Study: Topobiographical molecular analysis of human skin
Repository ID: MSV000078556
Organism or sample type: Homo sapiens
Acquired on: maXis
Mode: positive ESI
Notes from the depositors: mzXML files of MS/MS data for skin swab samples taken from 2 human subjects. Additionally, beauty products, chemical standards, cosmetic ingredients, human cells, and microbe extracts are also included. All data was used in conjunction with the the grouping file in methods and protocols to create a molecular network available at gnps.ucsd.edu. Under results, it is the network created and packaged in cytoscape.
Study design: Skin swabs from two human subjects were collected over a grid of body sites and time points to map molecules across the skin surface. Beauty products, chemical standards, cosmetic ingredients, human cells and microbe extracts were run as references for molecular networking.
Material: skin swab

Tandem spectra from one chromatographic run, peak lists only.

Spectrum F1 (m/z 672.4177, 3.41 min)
> 50 % at m/z 663.894	133.085	664.393.
15–50 % at m/z 666.376	666.873	393.209	525.286	481.259	349.184	437.235	664.896	217.103	239.147	667.373	261.129	569.307.
4–15 % at m/z 656.382	287.149	134.088	305.157	283.171	459.219.

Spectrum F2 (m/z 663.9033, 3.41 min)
> 50 % at m/z 663.895.
15–50 % at m/z 655.380	133.085.
4–15 % at m/z 655.883	287.150	239.147	177.112	481.259	660.853.
≤ 4 % at m/z 331.173	525.288	195.120	393.212	437.233	327.201	349.184	221.139	656.384	199.098	175.097	155.068	261.130.

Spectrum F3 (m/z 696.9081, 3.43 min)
> 50 % at m/z 694.423	694.924.
15–50 % at m/z 133.085	685.906	688.384	686.411	437.235	688.887	177.112	525.286	481.261.
4–15 % at m/z 261.131	393.211	689.389	349.182	686.908	243.121	569.315	305.156	463.252	89.058	155.070.

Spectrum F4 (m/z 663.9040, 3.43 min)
> 50 % at m/z 663.896.
4–15 % at m/z 133.085	655.381	437.236	655.886.
≤ 4 % at m/z 287.147	525.289	393.206	177.111	481.262	305.157	195.124	349.180	656.388	283.174	155.068	239.150	261.127	642.392	175.094	526.293	113.057.

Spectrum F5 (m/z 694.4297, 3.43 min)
> 50 % at m/z 694.422.
15–50 % at m/z 133.085	685.909	688.386	686.413.
4–15 % at m/z 393.207	437.236	688.884	177.111	349.184	305.159	481.262	689.384	569.312	283.171	137.056	686.917	525.288.
≤ 4 % at m/z 134.090	666.871	239.146	331.176.

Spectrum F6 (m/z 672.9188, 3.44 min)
> 50 % at m/z 672.910.
15–50 % at m/z 133.085	663.896	664.396	437.233	666.371	666.876	481.262.
4–15 % at m/z 181.050	525.287	177.111	569.313	349.182	393.209	667.367	261.130	287.149	305.156	243.124	664.896	313.087	438.236.

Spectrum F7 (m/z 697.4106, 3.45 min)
> 50 % at m/z 694.422	694.923.
15–50 % at m/z 695.424	133.085	685.905	688.384	686.409	349.180	437.234	688.886.
4–15 % at m/z 177.111	689.387	481.263	393.209	525.284	305.157	686.910	261.128	111.043	569.312	438.237	375.204.

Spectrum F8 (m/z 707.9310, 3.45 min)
> 50 % at m/z 133.084	704.882	177.112	704.351	677.361	705.382	699.408	699.905	365.132.
15–50 % at m/z 481.257	331.175	705.898	437.238	706.362	181.051	239.144	155.071	349.181	569.311	343.099	438.238	677.879.

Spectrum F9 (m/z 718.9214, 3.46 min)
> 50 % at m/z 716.434	716.935.
15–50 % at m/z 133.085	707.921	708.421	710.396	710.908	349.183.
4–15 % at m/z 437.238	525.289	177.112	481.257	305.156	419.224	239.150	393.207	181.050	711.897	613.336	708.923	131.069	711.401.

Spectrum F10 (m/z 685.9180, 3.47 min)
> 50 % at m/z 133.084	393.208	677.900	677.401	481.264.
15–50 % at m/z 177.112	525.288	243.120	155.069	437.233	199.092	349.182	175.096	569.306	678.392	261.127	239.149	137.064	526.291	95.050	613.326	256.167.

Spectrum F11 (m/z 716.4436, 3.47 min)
> 50 % at m/z 716.436.
15–50 % at m/z 133.085.
4–15 % at m/z 708.423	710.397	393.210	707.924	349.183	177.110	481.261	525.287	437.235	708.924	710.899	305.155	569.310	137.059	217.104	243.124	261.128.
≤ 4 % at m/z 195.123	181.050	287.149.

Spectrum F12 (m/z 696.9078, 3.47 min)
> 50 % at m/z 696.898	694.422.
15–50 % at m/z 694.923	133.085.
4–15 % at m/z 686.408	481.261	688.385	685.912	688.889	393.208	261.129	437.234	177.112	305.156	525.284	155.069	689.390	349.178	371.226	569.309.
≤ 4 % at m/z 283.174	199.097.

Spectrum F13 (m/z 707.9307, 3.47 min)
> 50 % at m/z 707.922.
15–50 % at m/z 133.086.
4–15 % at m/z 699.407	699.909	177.112	437.229	705.382	481.260	287.149	349.180	569.313	178.113.
≤ 4 % at m/z 525.283	700.415	704.886	706.397	705.908	706.377	175.093	243.122	265.158	365.135.

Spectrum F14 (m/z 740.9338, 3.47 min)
> 50 % at m/z 740.925	738.448.
15–50 % at m/z 738.950	133.085	729.932.
4–15 % at m/z 730.443	732.415	305.154	569.319	393.207	131.070	239.147	730.930	349.183	525.288	327.200	437.236	526.291	613.339	177.111	287.146	243.118.

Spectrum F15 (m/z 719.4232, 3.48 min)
> 50 % at m/z 719.413.
15–50 % at m/z 716.936	716.436	133.085.
4–15 % at m/z 717.438	710.399	707.923	481.260	393.207	437.235	177.112	525.287	708.419	305.154	261.130	349.182	711.400	710.899.
≤ 4 % at m/z 199.093	221.136	331.176	113.059.

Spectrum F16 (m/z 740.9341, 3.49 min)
> 50 % at m/z 740.925	738.450.
15–50 % at m/z 738.950	133.085.
4–15 % at m/z 732.412	349.182	481.258	730.441	729.941	177.111	437.236	525.284	732.909	415.250	261.127.
≤ 4 % at m/z 569.312	305.155	393.211	155.069	375.196	331.176	371.228.

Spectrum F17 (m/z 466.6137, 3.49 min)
> 50 % at m/z 133.085	177.112	239.147	415.251.
15–50 % at m/z 283.175	134.088	459.276	195.121	287.148	327.201	393.231	464.933	221.136	357.879	294.167	371.225	111.043	451.928	164.101	284.181	285.162	331.172.

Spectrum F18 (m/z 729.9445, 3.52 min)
> 50 % at m/z 729.935.
15–50 % at m/z 133.084.
4–15 % at m/z 721.420	177.111	239.148	261.128	437.235	525.291	134.087	283.176.
≤ 4 % at m/z 221.134	569.307	393.208	327.207	728.377	375.194	653.322	287.148	419.220	721.918	349.183	481.263.

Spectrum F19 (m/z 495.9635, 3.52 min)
> 50 % at m/z 495.956	133.085.
15–50 % at m/z 494.282	177.112	415.249	488.944	486.964	487.293	492.971	195.120	221.139	239.148	493.929	343.199	481.274	437.241	283.175	327.201	459.278.
4–15 % at m/z 489.277	371.230	393.209.

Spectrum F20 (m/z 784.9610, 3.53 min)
> 50 % at m/z 784.949	782.473	782.976.
15–50 % at m/z 133.086.
4–15 % at m/z 393.208	569.313	349.181	481.261	525.288	177.113	437.235	774.459	776.439	482.268	743.406	261.133	783.247	131.067	155.070	305.157	773.956	375.199.

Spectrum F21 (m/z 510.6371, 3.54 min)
> 50 % at m/z 508.958	503.285	133.085.
15–50 % at m/z 501.967	507.310	459.279	177.112	508.603	504.286	239.147	503.952	327.200	495.960	393.211	221.134	437.237	507.979	415.256	502.301	243.123	283.175	371.223.

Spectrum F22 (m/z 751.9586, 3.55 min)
> 50 % at m/z 751.948.
15–50 % at m/z 133.085.
4–15 % at m/z 481.261	221.138	177.111	525.278	305.155	337.102.
≤ 4 % at m/z 137.057	99.047	743.935	134.086	526.285	327.200	743.439	199.097	393.209	613.339	175.095	371.162	151.039	178.113.

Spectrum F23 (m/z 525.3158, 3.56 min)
> 50 % at m/z 133.085	523.633	523.281	517.958	516.312	521.983	518.294	283.172.
15–50 % at m/z 177.112	371.224	516.978	522.317	221.136	481.255	522.650	327.201	239.150	459.275	518.629	393.208	503.304	155.070.

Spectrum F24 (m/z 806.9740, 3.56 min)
> 50 % at m/z 806.963	804.487	804.989.
15–50 % at m/z 133.085	481.265.
4–15 % at m/z 177.113	437.234	349.181	221.140	795.966	207.116	305.158	613.342	796.474	525.290	327.200	657.373	569.308	155.068	679.351	796.987	239.144.

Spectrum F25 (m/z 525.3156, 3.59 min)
> 50 % at m/z 525.308	133.085.
15–50 % at m/z 523.636	177.111.
4–15 % at m/z 517.958	518.294	516.310	415.253	327.198	459.278	239.146	522.319	371.227	503.305	265.162	221.139	521.985	283.177	309.188	510.970	511.304	287.148.

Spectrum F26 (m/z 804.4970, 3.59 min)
> 50 % at m/z 804.488.
15–50 % at m/z 133.086.
4–15 % at m/z 525.288	795.973	177.111	481.259	569.311	437.230	287.150	798.451	796.466	134.090	613.335	221.139	393.205	217.104.
≤ 4 % at m/z 349.188	155.069	657.368	570.324	137.059	305.157.

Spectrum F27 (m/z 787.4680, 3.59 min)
> 50 % at m/z 784.951	785.452.
15–50 % at m/z 785.956	133.086.
4–15 % at m/z 175.093	783.982	569.316	437.234	784.416	177.110	155.071	783.480	570.313	657.363	349.181	613.342	712.425	371.229	677.402	783.424	463.242	481.262.

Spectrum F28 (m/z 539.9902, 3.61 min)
> 50 % at m/z 133.085	177.111	538.310	532.637.
15–50 % at m/z 536.661	536.995	415.252	532.968	221.137	239.147	530.983	283.172	537.959	503.308	531.321	525.295	481.262	537.330	265.164	533.303	459.276	533.635.

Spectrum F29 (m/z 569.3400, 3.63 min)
> 50 % at m/z 567.662.
15–50 % at m/z 133.085	566.349	566.674	561.985	177.110	567.306	566.009	560.337	221.135	562.654	481.262.
4–15 % at m/z 459.275	349.181	371.228	547.327	560.666	283.176	437.234	239.148	393.211	562.318.

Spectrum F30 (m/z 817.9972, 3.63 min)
> 50 % at m/z 133.086	177.108.
15–50 % at m/z 131.085	437.239	551.298	287.149	765.445	221.139	265.141	525.281	298.163	394.211	739.881	199.093	591.701	102.069	284.109	419.239	772.944	809.488	809.986	814.460.

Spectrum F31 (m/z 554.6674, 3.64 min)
> 50 % at m/z 554.659.
15–50 % at m/z 133.084	552.983	177.111.
4–15 % at m/z 551.670	551.333	239.147	327.201	459.280	221.137	503.304	415.251	283.175	371.226	547.320	552.640	546.325	547.635	552.006	265.162	539.991	545.667.

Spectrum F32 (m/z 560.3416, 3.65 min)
> 50 % at m/z 560.335.
15–50 % at m/z 553.657	133.086	558.662	525.286	555.326	481.265	437.235	553.318	177.112	554.652	554.984	349.181	552.984.
4–15 % at m/z 393.212	545.657	547.313	265.165	459.282	558.339	327.198	283.174.

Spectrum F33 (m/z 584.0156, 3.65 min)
> 50 % at m/z 582.334	580.688	584.012	133.085	581.018	177.112	581.355	576.659.
15–50 % at m/z 575.013	575.343	481.263	576.997	525.294	459.277	581.673	503.301	221.135	581.980	371.226	547.334	569.324	305.162.

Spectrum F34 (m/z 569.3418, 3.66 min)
> 50 % at m/z 569.335.
15–50 % at m/z 567.662	133.086	177.112	566.013.
4–15 % at m/z 327.201	566.343	221.139	415.251	239.145	283.175	566.680	567.305	560.665	561.985	195.123	371.231	437.233	111.045	459.279	503.306	481.259.

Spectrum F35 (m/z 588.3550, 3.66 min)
> 50 % at m/z 582.670	580.682	133.085	582.334	583.991	584.660	586.365	581.020.
15–50 % at m/z 583.005	584.325	575.011	586.695	437.238	481.260	525.287	575.681	576.661	393.210	569.314	576.991	577.325	221.138.

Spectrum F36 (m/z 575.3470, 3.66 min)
> 50 % at m/z 575.340	569.318	573.332.
15–50 % at m/z 567.662	133.086	573.671	569.658	569.994	177.111	562.323	567.994	570.317	195.124	393.205	437.233	481.263.
4–15 % at m/z 525.293	568.326	520.341	459.281	221.139	305.153.

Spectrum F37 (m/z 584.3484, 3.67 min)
> 50 % at m/z 582.337	582.671	581.018	133.085	584.345.
15–50 % at m/z 580.687	177.112	575.345	577.337	581.352	393.206	576.997	581.983	569.315	575.014	525.285	481.261	327.198	575.674	576.023	581.690	217.106.

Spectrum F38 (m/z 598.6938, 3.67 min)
> 50 % at m/z 133.086	597.005	595.702	595.363.
15–50 % at m/z 596.029	590.022	596.644	590.356	283.181	327.198	371.227	591.030	503.306	525.288	590.679	591.336	463.251	591.675	481.254	596.675	305.153	239.147.

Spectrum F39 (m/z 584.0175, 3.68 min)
> 50 % at m/z 584.011.
15–50 % at m/z 582.335	133.086	581.022	580.689	177.111.
4–15 % at m/z 221.139	576.664	581.356	371.224	581.985	576.991	575.014	503.304	415.252	463.252	481.262	575.667	578.005	577.329	525.282	283.173.

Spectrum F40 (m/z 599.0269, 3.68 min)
> 50 % at m/z 597.012	595.694	597.348	133.085.
15–50 % at m/z 595.358	591.341	591.669	596.030	596.661	590.020	437.233	371.229	177.112	590.347	393.210	239.157.
4–15 % at m/z 525.288	569.310	305.153	327.201	597.265	503.291.

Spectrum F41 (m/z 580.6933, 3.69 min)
> 50 % at m/z 133.085	580.685	177.111	437.232	327.202	331.174	221.137.
15–50 % at m/z 155.072	566.016	503.307	525.291	554.985	549.284	349.181	371.223	578.005	163.076	575.011	575.674	569.325	575.349	481.266.

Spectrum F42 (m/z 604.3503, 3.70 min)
> 50 % at m/z 604.343	602.687	597.349	597.013	133.085.
15–50 % at m/z 602.346	597.678	595.698	481.260	598.672	177.112	525.286	599.006	569.317	595.361	601.701	596.027	601.039	437.248	482.259	393.212	599.337.

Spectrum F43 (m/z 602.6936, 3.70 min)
> 50 % at m/z 597.350	133.085	597.014	598.672	599.346	595.697	569.312	595.363.
15–50 % at m/z 525.294	599.009	437.237	601.039	596.030	598.021	597.688	393.207	599.692	481.265	177.113	600.287	349.182	482.261.

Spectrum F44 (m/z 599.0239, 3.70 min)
> 50 % at m/z 599.023.
15–50 % at m/z 133.085	597.349	597.011	595.367	595.698	525.286	177.112	591.674	569.316	503.299.
4–15 % at m/z 459.277	327.198	343.206	331.174	596.038	309.190	265.166	591.341	596.360	437.234	481.259.

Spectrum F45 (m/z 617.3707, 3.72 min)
> 50 % at m/z 617.363.
15–50 % at m/z 613.681	611.692	612.020	610.376	612.359	615.717	613.344	614.018	569.324	133.087	177.111	437.232	525.288	604.355	610.045	134.091.
4–15 % at m/z 393.219	481.260	614.350	99.049	305.158.

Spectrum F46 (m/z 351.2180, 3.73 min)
> 50 % at m/z 349.200	349.161.
15–50 % at m/z 211.127	281.155	195.093	249.181	191.104	293.165	119.086	124.043	191.131	269.047	299.259	327.035	118.061	168.111	213.979	223.132	231.053	262.085	284.143	304.232.

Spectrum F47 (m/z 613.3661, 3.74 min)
> 50 % at m/z 613.360.
15–50 % at m/z 133.087	610.371	177.113	327.200	611.687	611.339	611.026	134.089	606.022	328.193	283.172.
4–15 % at m/z 459.282	604.359	181.043	606.361	611.215	207.139	221.141	290.180	309.182	203.110.

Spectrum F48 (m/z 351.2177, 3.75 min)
> 50 % at m/z 349.197.
15–50 % at m/z 349.157	108.054	317.024	211.131	249.154	145.999	199.090	221.992	225.051	187.112	263.141	133.097	217.947	121.100	171.106	239.087	267.123	312.162	314.812	329.095	341.233.

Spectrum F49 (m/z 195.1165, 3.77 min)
> 50 % at m/z 195.114.
4–15 % at m/z 125.033	185.081	113.941	139.049	177.104	175.114	109.099	121.107	160.076	168.077	127.075	159.114	164.067	193.143	138.046	153.061	154.931	137.053	139.111	161.057	135.114.

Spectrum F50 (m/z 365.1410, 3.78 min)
> 50 % at m/z 363.211.
15–50 % at m/z 151.111	243.073	236.075	270.101	322.763	141.116	363.172	189.089	306.166	161.132	303.185	106.007	209.116	323.135	363.253	350.409	351.217	278.162	111.010	158.964	221.152.

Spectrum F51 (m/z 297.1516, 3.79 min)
> 50 % at m/z 257.246.
15–50 % at m/z 158.976	239.239	297.148	209.116	255.007	279.138	258.251	223.076.
4–15 % at m/z 257.002	210.118	195.071	202.982	172.989	197.058	295.185	275.256	295.151	109.098	163.078	193.121	166.019.

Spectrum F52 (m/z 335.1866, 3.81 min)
> 50 % at m/z 333.167	315.232	333.198	275.222	150.062	288.239	149.056	121.063	177.137	215.086	129.084	244.137	135.042	176.154	181.086	225.075	281.031	217.082.

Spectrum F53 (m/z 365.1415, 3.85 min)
> 50 % at m/z 365.136.
4–15 % at m/z 346.213	363.215	159.082	179.003	363.171	182.912.
≤ 4 % at m/z 130.089	141.067	183.101	307.183	164.082	166.070	243.095	303.189	305.148	313.181	349.194	311.076.

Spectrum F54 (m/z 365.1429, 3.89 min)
> 50 % at m/z 363.170	363.215.
15–50 % at m/z 167.067	159.124	224.095	285.273	215.109	323.153	341.233	223.054	111.113	146.993	243.099	318.261	95.055	151.154	181.126	207.096	216.081	272.062	277.215	348.247.

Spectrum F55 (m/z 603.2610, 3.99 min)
> 50 % at m/z 365.136.
15–50 % at m/z 366.135	261.107.
4–15 % at m/z 269.092	199.121	485.206	102.061	305.982	347.197	103.058	161.139	204.109	260.115	482.289	132.126	169.081	291.170	367.178	150.060	274.138	375.210	163.081.

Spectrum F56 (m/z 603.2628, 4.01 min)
> 50 % at m/z 365.135.
15–50 % at m/z 366.135	261.109.
4–15 % at m/z 363.192	367.132	387.149	366.204	599.553	282.159	447.281	455.671	400.214	565.339	287.113	299.052	415.252	577.692	593.210	245.135	279.115	361.145	590.226.

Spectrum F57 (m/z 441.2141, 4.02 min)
> 50 % at m/z 441.209.
4–15 % at m/z 400.262	427.261	439.290	324.194	211.136	126.987	399.145	111.073	143.076	179.114	288.219	373.225	107.084	155.080	174.152	209.136	233.170	357.129	165.090	204.168	271.164.

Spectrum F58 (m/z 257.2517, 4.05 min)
> 50 % at m/z 163.075.
15–50 % at m/z 105.032	239.127	103.075.
4–15 % at m/z 117.088	164.078	107.087	216.107	157.124	219.116	98.062	133.088	149.130	160.116	237.145	129.089	125.090	167.037	177.148	181.086	196.088	239.100.

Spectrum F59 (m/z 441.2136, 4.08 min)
> 50 % at m/z 403.227	374.144	127.079	133.064	211.165	177.132	313.163	393.182	425.155	155.085	330.854	369.139	425.311	219.220	391.246	117.090	171.026	224.133	387.153	406.210	439.222	175.127.

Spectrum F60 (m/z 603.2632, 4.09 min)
> 50 % at m/z 365.135.
15–50 % at m/z 261.106	366.137.
4–15 % at m/z 262.116	133.083	367.146	127.075	215.062	219.096	363.170	147.077	111.079	130.073	281.181	585.344	116.056	179.042	221.137	294.228	177.058	187.114	235.001.

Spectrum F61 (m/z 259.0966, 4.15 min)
> 50 % at m/z 259.093	257.248.
15–50 % at m/z 109.100	125.094	157.123	163.144	171.140	225.159	233.203	151.114	103.078	104.078	105.033	117.086	121.100	233.079	237.219	242.217	243.231	254.788	209.050.

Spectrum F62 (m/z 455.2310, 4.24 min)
> 50 % at m/z 285.280	453.237	452.276	211.090	401.182	133.084	246.135	295.149	223.120	235.059	245.145	254.008	372.251	435.276	193.079	228.132	229.111	233.152	325.201	143.114	171.117	189.092.

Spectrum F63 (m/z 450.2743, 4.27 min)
> 50 % at m/z 245.136.
15–50 % at m/z 415.231	189.051	227.126	397.218.
4–15 % at m/z 273.162	213.082	228.155	447.317	448.249	169.099	317.223	121.038	205.113	119.085	249.145	172.104	235.102	413.168	417.222	122.036	257.062.
